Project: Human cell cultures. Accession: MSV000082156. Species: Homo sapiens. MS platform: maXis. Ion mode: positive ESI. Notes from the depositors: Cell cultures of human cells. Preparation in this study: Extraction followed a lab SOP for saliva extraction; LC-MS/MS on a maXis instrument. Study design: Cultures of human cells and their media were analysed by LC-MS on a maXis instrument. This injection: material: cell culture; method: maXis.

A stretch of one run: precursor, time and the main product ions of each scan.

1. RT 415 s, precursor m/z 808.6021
184.0747[9999], 185.0802[890], 806.5674[1565]

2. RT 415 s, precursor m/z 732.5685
184.0756[9999], 185.0717[1203], 245.1136[569], 259.0152[773], 286.1447[1020], 329.7172[773], 354.7070[1095], 372.3030[1117], 380.9156[623], 413.4169[558], 448.1893[655], 458.7392[816], 489.6973[881], 496.3294[462], 575.5080[494], 599.8234[934], 627.6128[580], 630.0211[537], 644.7099[881], 652.5861[923], 657.1458[731], 667.6945[494], 710.9415[515], 729.5927[2470], 730.5488[1203]

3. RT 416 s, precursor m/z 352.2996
172.0364[963], 176.9551[848], 184.0758[9999], 184.1151[443], 185.8871[925], 254.7990[1387], 262.2507[3237], 264.2664[6782], 265.2737[1792], 289.8016[1387], 292.8643[616], 305.1379[1002], 309.1295[1599], 313.2885[2215], 331.2966[2524], 332.3145[1522], 342.2812[1156], 343.8103[1734]

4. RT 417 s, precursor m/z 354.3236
95.0138[2269], 95.0824[1982], 115.9716[1960], 123.0125[1784], 137.1336[1608], 172.0327[2224], 181.1231[2202], 184.0461[2136], 184.0752[9999], 209.2157[1739], 227.1400[1013], 251.2686[1651], 253.2653[1498], 263.2634[2092], 264.2650[4316], 265.2648[1344], 266.2720[418], 273.7896[2004], 313.2684[2335], 313.2890[3149], 313.7933[3503], 330.9509[1366], 331.3012[6869], 332.3093[2048], 335.2941[1520], 335.8229[1498], 349.3127[2158], 354.3212[3215]

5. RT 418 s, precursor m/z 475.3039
210.1221[3911], 251.0444[7336], 267.1504[3010], 307.1087[9725], 308.1096[3945], 309.1180[1937], 310.3134[2388], 314.0732[2388], 325.1108[1799], 330.6777[934], 360.7099[2181], 363.1711[8344], 393.1853[1246], 402.9290[2839], 408.1201[1453], 419.2351[9999], 420.2287[3531], 421.2350[1626], 423.6842[727], 435.7436[1592], 437.1874[1972], 438.7641[2942], 451.7683[1350], 459.2559[2423], 462.2270[657], 465.7528[865]

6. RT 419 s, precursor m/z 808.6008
184.0736[9999], 185.0755[615], 806.5548[948], 806.5810[906], 808.5911[4331]

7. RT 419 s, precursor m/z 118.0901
118.0428[1444], 118.0878[9999], 118.1268[3693], 118.2089[955]

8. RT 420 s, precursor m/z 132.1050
86.0972[9999], 87.1018[3390], 98.9693[4669], 115.9670[2730], 124.9629[2114]

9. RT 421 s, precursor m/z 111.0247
89.0098[9999], 92.9512[3847], 93.9373[7438], 100.0099[9742]

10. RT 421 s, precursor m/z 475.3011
106.0385[1507], 146.0621[1476], 178.9759[1334], 179.1833[926], 233.0230[1067], 251.0482[9999], 252.0511[1350], 274.0182[1727], 305.2451[738], 307.0774[816], 307.1146[2810], 308.1121[801], 359.0139[675], 363.1703[3281], 374.9672[1005], 381.1824[1036], 396.7025[848], 419.2317[7128], 420.2287[1538], 433.0566[612], 435.7355[597], 439.1537[769], 446.2199[1005], 448.2213[1538], 454.8112[549], 473.2503[1695], 475.2950[2763]

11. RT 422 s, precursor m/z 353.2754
117.0738[1689], 147.0845[914], 181.0259[1193], 181.1608[1809], 184.0763[9999], 185.0780[1193], 237.2083[1312], 240.0881[1828], 262.2539[2683], 264.2616[4790], 265.2927[1451], 293.1375[1571], 293.2671[1074], 295.2805[954], 313.2936[2385], 330.8203[1074], 331.3032[4870], 332.2221[676], 332.2992[1232], 333.8373[1511], 343.7891[2445]

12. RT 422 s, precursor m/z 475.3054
104.9236[861], 125.0843[1797], 145.1750[456], 191.8704[1266], 242.9858[1570], 251.0478[5468], 263.1497[2051], 294.1144[1645], 307.1079[4785], 307.2267[2379], 308.1117[1822], 331.1145[1620], 363.1698[9999], 364.1693[3847], 366.1838[759], 378.7306[2076], 413.7502[886], 419.2349[7900], 420.2294[684], 431.8078[1266], 435.9610[1393], 446.1679[2658], 450.9641[2480], 475.3044[5165]
